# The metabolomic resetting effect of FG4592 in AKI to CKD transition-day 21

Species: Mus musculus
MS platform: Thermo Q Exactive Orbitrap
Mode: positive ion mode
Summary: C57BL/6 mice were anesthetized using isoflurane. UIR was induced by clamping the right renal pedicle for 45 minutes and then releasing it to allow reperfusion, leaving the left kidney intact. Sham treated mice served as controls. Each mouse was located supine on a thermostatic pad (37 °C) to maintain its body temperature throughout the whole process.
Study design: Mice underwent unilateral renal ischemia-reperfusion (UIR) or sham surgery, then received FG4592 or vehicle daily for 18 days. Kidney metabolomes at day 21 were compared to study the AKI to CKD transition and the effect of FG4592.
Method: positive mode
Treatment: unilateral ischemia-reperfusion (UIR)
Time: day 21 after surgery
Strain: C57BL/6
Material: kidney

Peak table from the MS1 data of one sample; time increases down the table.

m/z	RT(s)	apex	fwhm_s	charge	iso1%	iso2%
428.1	387	3.4e5	6	-	-	-
129.1	387	3.0e5	18	-	-	-
227.1	387	2.4e5	8	-	-	-
164.0	387	1.7e5	11	-	-	-
437.1	387	1.6e5	9	-	-	-
221.2	389	2.3e6	6	1	12	21
299.1	389	2.2e6	8	-	-	-
136.1	389	1.9e6	8	-	-	-
506.1	389	1.8e6	6	-	-	-
239.1	389	7.9e5	5	-	-	-
138.1	389	3.6e5	20	-	-	-
206.1	389	3.1e5	17	-	-	-
284.2	390	8.1e5	6	-	-	-
367.1	390	6.0e5	8	-	-	-
148.0	390	3.1e5	5	-	-	-
195.1	390	2.9e5	6	-	-	-
169.1	390	2.7e5	17	-	-	-
100.1	390	2.6e5	53	-	-	-
195.2	390	2.4e5	6	-	-	-
218.1	390	2.2e5	6	-	-	-
193.1	390	1.9e5	6	-	-	-
141.1	390	1.9e5	11	-	-	-
139.1	390	1.9e5	27	-	-	-
256.2	390	1.8e5	11	-	-	-
256.8	392	2.0e6	6	-	-	-
304.2	392	1.2e6	6	1	10	-
126.1	392	6.8e5	27	-	-	-
138.1	392	4.5e5	6	-	-	-
142.1	392	3.9e5	20	-	-	-
135.1	392	2.8e5	8	-	-	-
229.2	393	2.3e6	9	1	11	-
113.0	393	1.0e6	6	-	-	-
128.1	393	8.1e5	12	-	-	-
144.1	393	7.6e5	6	-	-	-
152.1	393	2.7e5	20	-	-	-
304.1	395	9.6e5	6	1	12	-
187.1	395	2.8e5	5	-	-	-
197.1	395	2.0e5	24	-	-	-
182.1	395	1.8e5	38	-	-	-
185.1	395	1.7e5	19	-	-	-
261.1	396	1.2e6	8	-	-	-
301.1	396	9.6e5	36	-	-	-
247.1	396	4.4e5	8	-	-	-
111.1	396	4.2e5	21	-	-	-
146.1	396	3.8e5	8	1	13	-
206.1	396	2.9e5	8	-	-	-
99.1	396	2.7e5	27	-	-	-
133.1	396	2.4e5	12	-	-	-
585.3	396	1.9e5	8	-	-	-
191.1	396	1.8e5	52	-	-	-
171.1	398	2.0e6	8	1	11	-
123.1	398	1.3e6	10	-	-	-
227.2	398	5.8e5	6	-	-	-
120.1	398	4.1e5	16	-	-	-
224.0	398	3.2e5	33	-	-	-
227.1	398	2.7e5	8	-	-	-
125.1	398	2.2e5	47	-	-	-
169.1	398	2.1e5	6	-	-	-
293.2	398	2.0e5	9	-	-	-
139.1	398	1.9e5	19	-	-	-
115.1	398	1.9e5	9	-	-	-
133.1	398	1.8e5	12	-	-	-
206.0	400	2.2e6	6	-	-	-
144.1	400	8.3e5	6	-	-	-
209.1	400	7.0e5	5	-	-	-
90.5	400	4.4e5	15	-	-	-
129.1	400	3.6e5	33	-	-	-
153.1	400	1.7e5	10	-	-	-
254.2	401	2.1e6	7	-	-	-
144.1	401	2.0e6	7	1	15	18
173.1	401	1.3e6	12	-	-	-
237.2	401	3.3e5	9	-	-	-
188.1	401	3.1e5	5	-	-	-
187.1	401	3.1e5	13	-	-	-
169.1	401	2.5e5	16	-	-	-
136.1	401	2.3e5	9	-	-	-
221.2	401	1.6e5	44	-	-	-
168.1	401	1.6e5	26	-	-	-
159.1	402	2.7e6	6	-	-	-
385.3	402	2.2e6	4	-	-	-
209.1	402	1.7e6	6	-	-	-
231.1	402	1.5e6	6	-	-	-
132.1	402	1.5e6	4	-	-	-
170.0	402	1.4e6	359	1	19	13
224.1	402	9.8e5	15	-	-	-
128.1	402	9.7e5	10	-	-	-
130.1	402	9.2e5	15	-	-	-
160.1	402	8.5e5	6	-	-	-
170.1	402	8.0e5	6	-	-	-
111.0	402	6.2e5	9	-	-	-
126.1	402	6.0e5	9	-	-	-
227.1	402	4.9e5	6	-	-	-
144.1	402	4.5e5	9	-	-	-
281.2	402	4.1e5	9	-	-	-
348.1	402	3.5e5	12	-	-	-
786.2	402	3.0e5	10	-	-	-
143.1	402	2.4e5	21	-	-	-
195.1	402	2.3e5	9	-	-	-
193.1	402	2.2e5	20	-	-	-
178.1	402	2.1e5	7	-	-	-
164.1	402	1.5e5	36	-	-	-
141.0	404	2.1e6	7	-	-	-
101.1	404	2.0e6	25	-	-	-
241.1	404	1.9e6	6	-	-	-
478.2	404	1.5e6	4	-	-	-
137.0	404	1.2e6	6	-	-	-
221.1	404	1.0e6	10	-	-	-
172.0	404	9.1e5	325	-	-	-
243.1	404	7.6e5	4	-	-	-
119.1	404	6.4e5	6	-	-	-
249.1	404	4.7e5	9	-	-	-
117.1	404	4.2e5	6	-	-	-
129.1	404	3.9e5	13	-	-	-
222.1	404	3.8e5	49	-	-	-
195.1	404	3.4e5	6	-	-	-
183.0	404	3.3e5	13	-	-	-
190.1	404	3.1e5	7	-	-	-
182.0	404	3.1e5	9	-	-	-
165.0	404	3.0e5	7	-	-	-
128.0	404	2.7e5	6	-	-	-
171.1	405	2.0e6	7	1	8	-
166.1	405	8.0e5	47	1	18	-
194.1	405	6.9e5	10	-	-	-
111.1	405	3.0e5	271	-	-	-
117.1	405	3.0e5	18	-	-	-
110.1	405	2.5e5	75	-	-	-
81.5	405	2.2e5	20	-	-	-
205.1	407	2.0e6	9	1	14	-
123.1	407	1.4e6	43	-	-	-
113.0	407	1.2e6	9	-	-	-
128.1	407	8.6e5	6	-	-	-
144.1	407	8.5e5	12	1	11	-
224.1	407	7.6e5	6	-	-	-
200.0	407	5.5e5	7	-	-	-
329.0	407	3.9e5	5	-	-	-
129.1	407	3.5e5	6	-	-	-
139.0	407	3.1e5	23	-	-	-
439.1	407	2.6e5	13	-	-	-
211.1	407	2.0e5	7	-	-	-
183.1	407	1.5e5	14	-	-	-
262.1	408	4.9e5	5	-	-	-
90.5	408	3.3e5	8	-	-	-
709.7	408	3.0e5	12	-	-	-
133.1	408	2.2e5	10	-	-	-
110.5	408	2.1e5	10	-	-	-
104.1	410	1.2e6	63	1	7	-
102.1	410	8.5e5	12	1	13	-
679.2	410	2.0e5	12	-	-	-
153.1	410	1.8e5	19	-	-	-
535.4	410	1.6e5	8	-	-	-
293.2	411	2.3e6	6	-	-	-
114.1	411	1.7e6	12	-	-	-
710.0	411	9.3e5	12	-	-	-
710.1	411	8.7e5	8	-	-	-
710.3	411	6.4e5	6	-	-	-
828.3	411	4.7e5	12	-	-	-
828.1	411	4.2e5	14	-	-	-
827.9	411	4.2e5	11	-	-	-
111.1	411	3.6e5	14	-	-	-
281.2	411	3.3e5	28	-	-	-
710.5	411	2.7e5	17	-	-	-
141.1	411	2.2e5	14	-	-	-
828.6	411	2.1e5	9	-	-	-
264.2	413	9.5e5	5	-	-	-
153.0	413	7.7e5	407	-	-	-
300.2	413	6.9e5	5	-	-	-
283.2	413	5.6e5	6	-	-	-
828.4	413	3.5e5	12	-	-	-
527.4	413	3.4e5	5	-	-	-
133.1	413	2.1e5	11	-	-	-
621.7	413	2.0e5	9	-	-	-
621.1	413	1.6e5	11	-	-	-
679.3	413	1.6e5	16	-	-	-
168.1	413	1.6e5	14	-	-	-
574.5	415	2.0e6	6	-	-	-
102.1	415	1.9e6	15	-	-	-
456.8	415	1.7e6	5	-	-	-
574.7	415	1.6e6	6	-	-	-
456.6	415	1.5e6	5	-	-	-
574.3	415	1.3e6	5	1	32	-
574.9	415	1.2e6	6	-	-	-
457.0	415	1.1e6	6	-	-	-
709.9	415	9.5e5	9	-	-	-
570.8	415	5.0e5	5	-	-	-
621.3	415	4.3e5	11	-	-	-
138.1	415	4.0e5	32	-	-	-
621.4	415	3.8e5	9	-	-	-
478.9	415	3.5e5	6	-	-	-
717.9	415	3.2e5	6	-	-	-
187.1	415	2.7e5	12	-	-	-
479.1	415	2.3e5	6	-	-	-
718.1	415	2.2e5	6	-	-	-
286.2	415	1.7e5	9	-	-	-
503.1	416	3.8e5	5	-	-	-
146.1	416	3.4e5	40	-	-	-
621.2	416	3.2e5	11	-	-	-
99.5	416	2.9e5	14	-	-	-
502.7	416	2.5e5	6	-	-	-
110.5	416	2.3e5	9	-	-	-
163.0	416	1.9e5	176	-	-	-
179.1	416	1.6e5	20	-	-	-
129.1	418	2.9e5	23	-	-	-
169.1	418	2.0e5	12	-	-	-
158.1	419	2.0e6	6	1	10	-
107.1	419	4.8e5	25	-	-	-
197.1	419	3.6e5	6	-	-	-
277.1	419	3.2e5	6	-	-	-
99.1	419	2.7e5	23	-	-	-
125.1	419	1.7e5	19	-	-	-
158.1	421	1.4e6	6	1	15	-
263.7	421	8.3e5	9	-	-	-
263.9	421	5.1e5	8	-	-	-
526.4	421	3.3e5	9	-	-	-
526.9	421	2.2e5	9	-	-	-
113.0	422	1.2e6	6	-	-	-
116.1	422	1.1e6	26	-	-	-
759.0	422	9.6e5	6	-	-	-
758.8	422	8.2e5	5	-	-	-
290.2	422	7.9e5	6	-	-	-
136.1	422	6.5e5	15	-	-	-
151.1	422	4.5e5	23	-	-	-
759.4	422	4.2e5	6	-	-	-
290.5	422	4.1e5	6	-	-	-
351.2	422	3.2e5	9	-	-	-
191.1	422	2.5e5	20	-	-	-
141.1	422	2.1e5	11	-	-	-
351.6	422	2.0e5	6	-	-	-
224.1	424	6.4e5	15	-	-	-
217.1	424	4.1e5	6	-	-	-
90.5	424	3.8e5	17	-	-	-
137.1	424	1.9e5	11	-	-	-
100.1	424	1.5e5	9	-	-	-
144.1	425	9.2e5	20	-	-	-
183.0	425	6.5e5	6	-	-	-
111.1	425	4.2e5	9	-	-	-
156.1	425	3.0e5	26	-	-	-
187.1	425	2.6e5	8	-	-	-
165.1	425	2.5e5	5	-	-	-
110.5	425	2.1e5	11	-	-	-
169.1	425	2.1e5	8	-	-	-
585.0	425	2.1e5	11	-	-	-
192.1	425	1.7e5	8	-	-	-
205.1	427	1.9e6	6	-	-	-
228.1	427	8.3e5	9	-	-	-
149.1	427	5.1e5	9	-	-	-
279.1	427	4.9e5	6	-	-	-
261.1	427	2.7e5	11	-	-	-
200.2	427	2.2e5	6	-	-	-
181.1	427	1.6e5	9	-	-	-
102.1	428	1.8e6	15	1	6	-
295.1	428	1.8e6	5	1	14	-
180.1	428	6.4e5	5	-	-	-
120.1	428	5.4e5	37	-	-	-
457.1	428	4.2e5	5	-	-	-
222.1	428	3.8e5	11	-	-	-
117.1	428	2.0e5	6	-	-	-
125.1	428	1.8e5	9	-	-	-
132.1	430	2.8e6	9	1	7	-
171.1	430	1.9e6	9	1	16	-
224.1	430	7.0e5	6	-	-	-
199.2	430	5.0e5	59	-	-	-
197.1	430	4.2e5	8	-	-	-
155.2	430	3.4e5	17	-	-	-
168.1	430	1.5e5	16	-	-	-
194.1	431	7.9e5	8	-	-	-
144.1	431	7.2e5	25	-	-	-
130.1	431	5.7e5	56	1	12	-
223.1	431	4.4e5	23	-	-	-
90.5	431	3.8e5	8	-	-	-
146.1	431	3.8e5	40	-	-	-
187.1	431	2.8e5	8	-	-	-
182.1	431	1.7e5	17	-	-	-
160.1	433	2.3e6	6	1	3	-
384.7	433	6.2e5	5	-	-	-
256.1	433	5.4e5	8	-	-	-
151.1	433	3.7e5	6	-	-	-
167.1	433	2.8e5	17	-	-	-
169.1	433	2.2e5	6	-	-	-
156.1	433	1.9e5	18	-	-	-
144.1	435	8.0e5	11	-	-	-
128.1	435	7.3e5	12	-	-	-
140.1	435	6.5e5	6	-	-	-
129.1	435	3.5e5	23	-	-	-
110.5	435	2.3e5	15	-	-	-
137.1	435	2.1e5	11	-	-	-
141.1	435	2.0e5	20	-	-	-
155.1	435	1.8e5	18	-	-	-
148.1	435	1.5e5	58	-	-	-
410.1	436	1.2e6	6	1	14	-
112.0	436	2.4e5	93	-	-	-
133.1	436	1.9e5	6	-	-	-
182.1	436	1.8e5	18	-	-	-
288.7	436	1.8e5	9	-	-	-
289.0	436	1.6e5	12	-	-	-
246.2	438	1.8e6	6	-	-	-
300.2	438	1.8e6	6	-	-	-
324.2	438	1.8e6	90	-	-	-
599.4	438	1.4e6	6	1	29	-
300.7	438	6.2e5	6	-	-	-
111.1	438	4.2e5	20	-	-	-
129.1	438	3.0e5	12	-	-	-
237.2	438	2.4e5	14	-	-	-
125.1	438	2.0e5	18	-	-	-
229.1	438	1.9e5	6	-	-	-
171.1	439	1.8e6	9	1	11	3
113.0	439	1.3e6	6	-	-	-
143.0	439	6.1e5	382	-	-	-
151.1	439	4.4e5	15	1	15	-
200.1	439	4.4e5	6	-	-	-
222.1	439	2.9e5	6	-	-	-
174.1	439	2.7e5	34	-	-	-
263.1	439	2.3e5	23	-	-	-
169.1	439	2.2e5	14	-	-	-
123.0	439	2.1e5	34	-	-	-
154.1	439	1.8e5	34	-	-	-
294.9	441	1.3e6	6	-	-	-
117.1	441	9.4e5	6	-	-	-
295.2	441	3.6e5	5	-	-	-
228.0	441	2.5e5	355	-	-	-
234.1	441	2.5e5	6	-	-	-
243.1	441	2.2e5	8	-	-	-
185.1	441	2.2e5	11	-	-	-
153.1	441	1.9e5	58	-	-	-
154.1	441	1.8e5	18	-	-	-
205.1	442	2.0e6	26	-	-	-
107.1	442	5.0e5	15	-	-	-
268.2	442	4.8e5	11	-	-	-
237.2	442	2.9e5	6	-	-	-
162.1	442	2.6e5	12	-	-	-
197.1	442	2.1e5	9	-	-	-
152.1	442	2.1e5	23	-	-	-
208.1	442	1.9e5	8	-	-	-
194.1	444	8.6e5	6	1	14	-
139.0	444	4.3e5	31	-	-	-
187.1	444	3.2e5	9	-	-	-
179.1	444	2.3e5	52	-	-	-
200.0	445	1.3e6	82	-	-	-
123.1	445	1.2e6	6	-	-	-
223.2	445	9.7e5	9	-	-	-
245.1	445	8.5e5	8	-	-	-
128.1	445	8.2e5	20	-	-	-
90.5	445	5.0e5	12	-	-	-
199.2	445	4.9e5	20	-	-	-
129.1	445	3.5e5	12	-	-	-
99.5	445	3.2e5	31	-	-	-
128.1	445	3.1e5	6	-	-	-
169.1	445	3.0e5	6	-	-	-
84.1	445	2.8e5	15	-	-	-
141.1	445	2.3e5	11	-	-	-
191.0	445	1.9e5	14	-	-	-
136.1	447	7.2e5	32	-	-	-
90.1	447	4.5e5	338	-	-	-
281.2	447	3.3e5	37	-	-	-
169.1	447	2.9e5	8	-	-	-
190.1	447	2.6e5	9	-	-	-
169.0	447	2.1e5	8	-	-	-
194.1	448	9.0e5	12	1	13	-
190.9	448	8.8e5	8	-	-	-
144.1	448	8.5e5	11	-	-	-
144.1	448	7.0e5	14	-	-	-
209.0	448	6.3e5	6	1	10	-
207.0	448	6.2e5	6	-	-	-
186.1	448	5.5e5	8	-	-	-
107.1	448	5.3e5	9	-	-	-
151.1	448	4.8e5	11	-	-	-
347.1	448	4.5e5	5	-	-	-
88.1	448	4.4e5	152	-	-	-
171.1	448	3.3e5	57	-	-	-
174.1	448	3.0e5	31	-	-	-
189.0	448	2.8e5	8	-	-	-
110.5	448	2.2e5	9	-	-	-
210.9	448	2.0e5	8	-	-	-
388.3	450	2.3e6	5	1	20	-
113.0	450	1.3e6	14	-	-	-
211.1	450	3.8e5	17	-	-	-
129.1	450	3.2e5	15	-	-	-
187.1	450	2.2e5	6	-	-	-
300.7	451	2.7e6	6	-	-	-
295.2	451	2.0e6	6	-	-	-
160.1	451	1.1e6	5	-	-	-
441.8	451	1.0e6	6	-	-	-
104.1	451	8.1e5	79	-	-	-
635.4	451	6.9e5	6	-	-	-
301.2	451	5.6e5	6	-	-	-
442.3	451	5.4e5	6	-	-	-
90.5	451	3.6e5	6	-	-	-
206.1	451	2.5e5	12	-	-	-
168.1	451	1.8e5	40	-	-	-
182.1	451	1.7e5	21	-	-	-
252.1	451	1.6e5	12	-	-	-
284.2	453	4.6e5	8	-	-	-
850.5	453	2.8e5	8	-	-	-
172.1	453	1.9e5	17	-	-	-
284.5	453	1.8e5	8	-	-	-
199.1	453	1.7e5	18	-	-	-
123.1	454	1.2e6	20	-	-	-
102.1	454	8.8e5	6	1	13	-
444.1	454	3.9e5	6	-	-	-
237.2	454	2.8e5	15	-	-	-
112.0	454	2.3e5	20	-	-	-
